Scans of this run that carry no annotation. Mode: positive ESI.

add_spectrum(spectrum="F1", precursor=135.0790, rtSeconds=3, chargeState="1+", mz=[56.0374,67.0420,68.0373,79.0546,81.0447,83.0242,84.0320,93.0448,93.0698,94.0526,95.0556,95.0608,107.0855,108.0681,109.0399,135.0792], intensity=[20,10,10,19,11,29,111,1000,19,828,12,34,49,11,13,665])

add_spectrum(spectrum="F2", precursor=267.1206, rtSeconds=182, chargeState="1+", mz=[71.0495,72.0811,81.0701,84.0810,85.0649,86.0966,93.0699,95.0491,95.0856,99.0442,101.0597,105.0700,107.0858,109.0648,109.1013,111.0806,119.0855,121.0650,121.1012,123.0804,125.0959,145.1013,147.1167,149.0964,163.1118,171.1171,189.1276,191.1071,203.1062,207.1017,209.1173,231.1381,249.1128,249.1480,250.1803,267.1202], intensity=[73,174,135,135,82,198,98,74,114,161,84,88,116,99,80,75,94,75,110,116,76,86,82,150,92,75,76,97,87,84,147,108,74,142,103,1000])

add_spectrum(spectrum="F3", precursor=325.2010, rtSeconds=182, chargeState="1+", mz=[71.0495,72.0811,81.0701,83.0494,84.0809,85.0651,86.0966,93.0700,95.0492,95.0856,97.0651,99.0442,107.0856,109.0650,109.1013,111.0805,119.0855,121.1012,123.0805,125.0962,127.0755,133.1011,135.0805,137.0963,149.0961,153.0911,161.0966,163.1120,165.0915,183.1017,207.1384,209.1154,245.0699,289.1799,307.1899,325.1992], intensity=[189,266,211,155,260,177,388,209,197,249,167,451,237,269,149,156,203,176,343,277,189,175,171,195,219,165,178,150,151,187,176,203,190,290,236,1000])

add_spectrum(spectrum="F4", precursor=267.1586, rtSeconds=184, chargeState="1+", mz=[71.0494,72.0812,81.0701,83.0493,84.0809,86.0966,93.0700,95.0855,97.0650,99.0441,101.0599,105.0699,107.0856,109.0647,109.1013,111.0805,119.0857,121.0648,121.1011,123.0805,125.0961,133.1011,145.1014,149.0962,151.0756,163.1117,171.1166,189.1275,191.1068,209.1174,231.1018,231.1378,249.1487,249.1983,250.1794,267.1574], intensity=[224,377,351,200,313,487,328,368,249,584,210,237,329,342,262,232,273,257,307,350,210,203,247,352,365,274,211,277,266,423,228,287,452,343,202,1000])

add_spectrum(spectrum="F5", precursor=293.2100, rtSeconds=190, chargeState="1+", mz=[67.0546,71.0495,72.0811,81.0701,84.0810,86.0966,93.0700,95.0491,95.0856,97.0650,99.0442,99.0807,101.0598,105.0701,107.0856,109.0648,109.1012,119.0856,121.1013,123.0806,125.0963,127.0754,127.1119,133.1012,135.0806,137.0960,145.1014,147.1169,149.0965,151.1119,153.0408,163.1119,165.1275,275.1631,275.2007,276.1957], intensity=[423,520,438,775,501,782,773,417,772,397,955,458,445,641,837,475,604,618,576,754,1000,413,451,537,431,489,447,643,737,595,718,406,444,609,877,759])

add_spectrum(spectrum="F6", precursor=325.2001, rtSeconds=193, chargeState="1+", mz=[71.0495,72.0811,81.0701,83.0494,84.0809,85.0649,86.0966,93.0699,95.0490,95.0855,97.0650,99.0441,99.0806,101.0598,107.0491,107.0856,109.0649,109.1012,111.0804,119.0855,121.1011,123.0806,123.1171,125.0961,127.1120,133.1013,135.0806,137.0960,149.0963,161.0962,165.0909,183.1016,195.0390,289.1794,307.1897,325.1985], intensity=[128,240,161,115,193,97,248,169,126,224,119,217,102,159,243,189,153,126,151,126,113,234,107,172,93,121,151,140,109,108,141,179,122,190,180,1000])

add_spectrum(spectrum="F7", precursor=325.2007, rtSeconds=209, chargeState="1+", mz=[55.0547,69.0703,71.0494,72.0811,81.0701,83.0493,84.0809,86.0966,91.0545,93.0699,95.0491,95.0857,97.0649,99.0441,99.0806,105.0701,107.0856,109.0649,109.1013,111.0804,119.0857,121.1013,123.0806,125.0962,127.0757,127.1120,133.1007,135.0805,137.0962,149.0962,153.0910,167.0703,171.1494,289.1776,306.2055,325.1982], intensity=[335,345,393,369,709,620,509,757,342,587,369,856,386,631,436,333,703,521,555,423,453,437,505,521,372,445,327,338,454,342,388,596,298,552,1000,938])

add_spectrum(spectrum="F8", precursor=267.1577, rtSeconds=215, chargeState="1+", mz=[69.0703,71.0495,81.0702,85.0650,86.0966,93.0700,95.0857,97.0648,99.0442,101.0598,105.0701,107.0856,109.0649,109.1012,111.0806,119.0857,121.1013,123.0804,125.0960,127.1119,133.1013,139.1118,145.1013,147.1168,149.0960,155.1069,163.1118,171.1171,181.1223,189.1278,191.1066,209.1176,231.1379,249.1479,249.1855,267.1559], intensity=[288,377,384,395,328,383,537,308,416,302,288,456,278,284,596,347,542,361,312,587,423,490,266,389,314,503,371,263,316,275,269,477,339,506,393,1000])

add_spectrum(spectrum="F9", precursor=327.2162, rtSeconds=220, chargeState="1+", mz=[55.0547,59.0496,69.0702,72.0811,81.0701,83.0493,84.0809,85.0649,86.0966,93.0699,95.0855,97.0650,99.0441,99.0804,107.0856,109.0647,109.1012,119.0856,121.1011,123.0804,125.0597,125.0962,127.0756,127.1118,133.1012,135.0808,137.0967,139.1119,149.0962,163.1119,165.0910,193.1218,205.1221,223.1328,273.1847,291.1950], intensity=[380,436,493,464,1000,544,455,474,657,675,796,604,694,447,801,594,671,506,733,606,470,754,381,496,528,462,463,495,463,484,392,424,428,559,441,988])

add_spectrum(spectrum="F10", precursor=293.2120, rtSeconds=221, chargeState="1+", mz=[67.0546,69.0703,71.0495,81.0702,86.0966,93.0700,95.0493,95.0856,97.0648,99.0441,99.0806,105.0700,107.0856,109.0650,109.1013,119.0856,121.1013,123.0806,125.0597,125.0963,127.1120,131.0858,133.1013,135.0806,137.0963,145.1013,147.1170,149.0962,151.1120,153.0915,159.1172,163.1120,165.0909,183.1020,275.1638,275.2005], intensity=[451,413,484,938,545,780,721,848,395,713,702,642,1000,731,647,738,599,962,565,558,446,387,718,474,585,492,539,869,683,406,400,513,508,619,543,918])

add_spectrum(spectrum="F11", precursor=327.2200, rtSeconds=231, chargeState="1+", mz=[55.0548,59.0496,67.0546,71.0495,72.0811,81.0701,83.0493,83.0858,84.0810,86.0966,91.0543,93.0700,95.0856,97.0650,97.1015,99.0442,99.0805,107.0856,109.0649,109.1012,111.0802,119.0856,121.1013,123.0807,125.0962,133.1010,135.0804,135.1169,139.1121,151.1119,153.0912,163.1121,171.1494,175.0159,291.1945,293.1749], intensity=[314,555,410,426,380,760,894,407,324,404,334,573,1000,348,340,791,501,837,394,445,348,464,731,461,770,363,345,347,321,401,390,317,418,322,510,339])

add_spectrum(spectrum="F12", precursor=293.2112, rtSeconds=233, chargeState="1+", mz=[67.0547,69.0703,71.0496,81.0701,84.0812,91.0543,93.0700,95.0856,99.0442,99.0807,101.0599,105.0701,107.0857,109.0651,109.1013,119.0857,121.1014,123.0806,125.0598,125.0961,127.1118,131.0854,133.1012,135.0804,135.1167,137.0962,145.1016,147.1171,149.0963,151.1119,153.0908,159.1170,163.1118,274.2156,275.1638,275.2003], intensity=[456,399,521,884,330,352,705,1000,739,424,397,608,806,393,681,750,476,740,470,514,401,377,549,372,352,457,563,669,869,517,322,438,424,460,383,886])

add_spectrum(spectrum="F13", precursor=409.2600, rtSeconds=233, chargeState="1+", mz=[71.0495,72.0811,81.0701,83.0493,83.0858,84.0808,85.0649,86.0965,89.0598,93.0701,95.0491,95.0857,99.0440,99.0806,105.0701,107.0857,109.0649,109.1012,111.0806,119.0857,121.1012,123.0804,125.0962,127.1116,131.0856,133.1013,135.0805,137.0963,149.0959,155.1067,161.0964,163.1120,165.0909,183.1017,391.2966,409.2590], intensity=[247,204,271,129,120,200,295,312,122,276,164,227,241,127,158,243,224,172,140,120,141,246,294,173,127,169,134,125,157,145,125,122,156,140,182,1000])

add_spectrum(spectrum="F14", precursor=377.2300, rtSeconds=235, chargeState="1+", mz=[69.0702,71.0496,72.0810,81.0701,84.0809,85.0649,86.0965,93.0701,95.0857,97.0650,99.0443,99.0806,105.0699,107.0857,109.0650,109.1017,111.0804,119.0853,121.1013,123.0808,125.0599,125.0962,127.0755,127.1121,133.1012,135.0810,135.1170,145.1015,147.1170,149.0965,153.0906,155.1067,161.0965,173.1327,359.2203,377.2305], intensity=[130,214,149,181,172,162,221,219,236,146,218,131,121,245,136,149,125,148,214,177,140,302,122,164,137,128,120,118,132,157,133,116,172,119,176,1000])

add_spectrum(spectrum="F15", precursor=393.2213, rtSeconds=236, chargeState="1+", mz=[57.0703,71.0859,81.0701,83.0493,84.0810,85.0650,86.0965,93.0701,95.0490,95.0858,97.0650,99.0442,99.0803,105.0699,107.0856,109.0651,109.1014,119.0855,121.1016,123.0803,125.0962,127.0755,127.1114,133.1009,135.0804,137.0959,149.0238,149.0960,150.0270,153.0909,155.1071,163.1118,165.0913,375.2133,375.3018,393.2254], intensity=[97,68,125,83,120,121,144,155,97,161,69,150,68,73,209,129,118,133,120,134,202,136,105,97,100,112,229,116,120,75,75,72,83,106,85,1000])

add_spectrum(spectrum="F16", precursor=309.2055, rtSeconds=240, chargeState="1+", mz=[59.0496,69.0702,70.0655,71.0495,71.0859,79.0545,81.0701,83.0857,84.0810,85.0650,86.0966,93.0699,95.0856,99.0442,99.0806,105.0702,107.0856,109.0650,109.1012,111.0806,119.0855,121.1013,123.0804,125.0963,127.0755,131.0853,133.1013,137.0967,145.1013,147.1169,149.0961,163.1118,165.0910,209.1171,273.1846,291.1937], intensity=[307,294,385,355,337,283,624,334,799,320,312,482,611,790,327,284,663,336,433,280,389,440,572,480,341,289,457,329,337,506,356,370,304,286,645,1000])

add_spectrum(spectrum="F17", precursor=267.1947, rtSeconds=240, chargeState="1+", mz=[57.0704,59.0496,67.0547,69.0703,72.0810,81.0701,85.0650,93.0701,95.0491,95.0856,97.0648,99.0441,105.0697,107.0856,109.0648,109.1011,111.0806,119.0856,121.1014,123.0805,125.0963,133.1012,135.1167,147.1171,149.0966,167.1076,203.0830,207.1386,209.1174,212.1067,221.1117,231.1382,231.1739,249.1479,249.1843,267.1940], intensity=[480,682,403,470,414,731,389,562,349,995,403,653,371,852,424,538,427,447,602,751,428,491,408,452,399,410,665,341,701,456,440,447,348,713,1000,390])

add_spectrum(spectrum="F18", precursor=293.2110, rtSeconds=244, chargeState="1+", mz=[60.0449,67.0546,69.0702,71.0495,81.0701,85.0650,86.0965,93.0700,95.0492,95.0856,99.0442,105.0700,107.0856,109.1013,119.0857,121.1012,123.0805,125.0962,127.1119,133.1013,135.1168,137.0963,145.1013,147.1169,149.0963,151.1119,155.1070,162.1278,175.1483,179.1546,183.1012,193.1588,257.1905,274.2186,275.1999,293.2100], intensity=[517,440,318,519,586,335,312,531,350,821,411,539,1000,799,446,425,807,428,682,541,386,369,346,604,453,599,345,818,451,402,389,446,341,470,595,609])

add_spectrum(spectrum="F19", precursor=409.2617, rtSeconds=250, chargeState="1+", mz=[55.0548,69.0703,71.0495,72.0811,81.0701,83.0494,83.0857,84.0809,85.0650,86.0966,93.0699,95.0493,95.0856,97.1015,99.0442,105.0696,107.0857,109.0649,109.1013,111.0806,119.0856,121.1013,123.0553,123.0805,125.0963,133.1008,135.0803,135.1168,137.0966,141.0659,147.1169,151.1119,153.0408,153.0908,369.1946,409.2612], intensity=[241,230,223,308,443,189,236,294,194,408,291,201,465,241,553,234,315,239,300,237,235,250,178,251,512,234,276,209,229,198,209,190,345,223,187,1000])

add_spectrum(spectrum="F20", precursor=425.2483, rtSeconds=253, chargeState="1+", mz=[55.0547,67.0545,69.0702,72.0811,79.0544,81.0701,83.0493,83.0857,84.0810,86.0965,93.0700,95.0491,95.0856,97.0649,97.1012,99.0441,105.0699,107.0856,109.0649,109.1012,111.0805,119.0854,121.1014,123.0806,125.0962,127.1120,133.1012,135.1165,145.1014,149.0964,151.1120,159.1164,163.1121,209.1162,227.1284,425.2519], intensity=[46,53,68,77,59,115,56,52,96,131,87,70,139,59,44,68,49,107,69,80,62,85,76,76,96,59,72,79,63,75,47,46,118,58,61,1000])

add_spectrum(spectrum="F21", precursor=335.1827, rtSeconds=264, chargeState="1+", mz=[57.0705,67.0547,69.0702,71.0859,81.0701,83.0856,84.0810,85.0648,86.0966,93.0700,95.0856,99.0441,99.0805,105.0701,107.0855,109.0650,109.1013,119.0857,121.1011,123.0804,123.1171,125.0962,133.1014,135.1169,145.1017,147.1170,151.1116,163.1120,197.0788,255.2108,273.2212,301.2159,317.2104,318.2426,319.2274,335.1825], intensity=[43,55,45,32,95,33,35,34,46,69,71,33,35,45,61,32,75,57,56,37,52,34,40,39,46,43,35,30,33,58,110,70,56,37,111,1000])

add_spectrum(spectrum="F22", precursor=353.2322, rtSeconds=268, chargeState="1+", mz=[55.0548,57.0704,67.0546,69.0704,72.0811,79.0546,81.0701,83.0857,84.0809,85.0650,86.0966,93.0700,95.0857,97.0649,99.0441,99.0807,105.0699,107.0856,109.1014,111.0805,119.0857,121.1013,123.0805,123.1168,125.0962,133.1011,145.1017,147.1171,151.1120,159.1171,163.1121,165.1281,292.3004,317.2118,335.2215,353.2304], intensity=[47,45,42,59,119,43,101,43,66,43,56,139,109,43,46,58,50,95,72,50,60,73,54,43,66,60,55,63,47,42,53,57,53,52,55,1000])

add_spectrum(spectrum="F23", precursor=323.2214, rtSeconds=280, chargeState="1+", mz=[55.0548,57.0704,67.0547,69.0702,71.0859,81.0702,83.0858,87.0443,93.0698,95.0856,97.0650,99.0807,105.0701,107.0857,109.1013,119.0855,121.1014,123.0805,125.0963,131.0859,133.1011,135.0804,135.1172,137.0958,147.1174,149.0965,151.0756,153.0911,163.1117,165.0911,173.1174,179.1066,193.1225,261.1845,289.1797,307.1895], intensity=[331,362,487,498,515,926,328,408,530,877,432,555,323,596,678,384,626,624,452,358,375,362,452,480,391,384,1000,360,369,442,354,721,844,305,686,478])

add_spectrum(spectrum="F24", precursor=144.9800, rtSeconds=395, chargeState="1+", mz=[62.9295,103.9556,121.9662,144.9822], intensity=[161,96,1000,108])

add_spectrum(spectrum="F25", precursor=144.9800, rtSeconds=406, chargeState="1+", mz=[62.9295,103.9556,121.9662,122.9698,144.9822], intensity=[155,106,1000,11,78])

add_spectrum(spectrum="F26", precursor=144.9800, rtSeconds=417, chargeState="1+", mz=[62.9295,103.9556,121.9662,122.9698,144.9822], intensity=[155,107,1000,11,72])

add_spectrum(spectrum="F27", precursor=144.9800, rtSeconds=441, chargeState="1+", mz=[62.9295,103.9556,121.9662,144.9823], intensity=[151,114,1000,65])

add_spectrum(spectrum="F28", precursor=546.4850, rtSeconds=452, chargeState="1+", mz=[71.0857,137.9916,310.3356,444.0416,546.4910], intensity=[68,69,84,112,1000])

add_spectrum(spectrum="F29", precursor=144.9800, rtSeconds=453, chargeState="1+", mz=[62.9295,103.9556,121.9662,122.9698,144.9822], intensity=[168,107,1000,11,68])

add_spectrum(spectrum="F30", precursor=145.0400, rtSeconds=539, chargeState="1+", mz=[56.9654,58.9431,60.9386,62.9296,69.0703,71.0495,72.0814,72.9375,75.9457,77.9413,83.0857,84.9599,85.0287,89.0601,90.9480,97.0079,98.9613,99.0443,100.9566,102.9703,103.9559,104.9518,113.9637,114.9566,116.9721,117.0703,117.9591,117.9799,118.0653,118.9676,119.9755,120.9809,121.9663,122.0194,134.9622,135.9699], intensity=[33,25,18,111,18,18,24,21,26,24,19,548,34,27,23,95,19,60,22,164,69,23,28,28,398,26,81,82,35,497,165,80,736,1000,29,23])

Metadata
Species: Homo sapiens
Acquired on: Q Exactive
Preparation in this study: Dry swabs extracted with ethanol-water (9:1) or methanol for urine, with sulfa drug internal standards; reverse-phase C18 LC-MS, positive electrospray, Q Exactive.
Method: C18 positive ESI, Q Exactive
Material: feces
Extract: ethanol-water (9:1)
Clinical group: healthy
Data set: Amerindians UrbanizationGradient
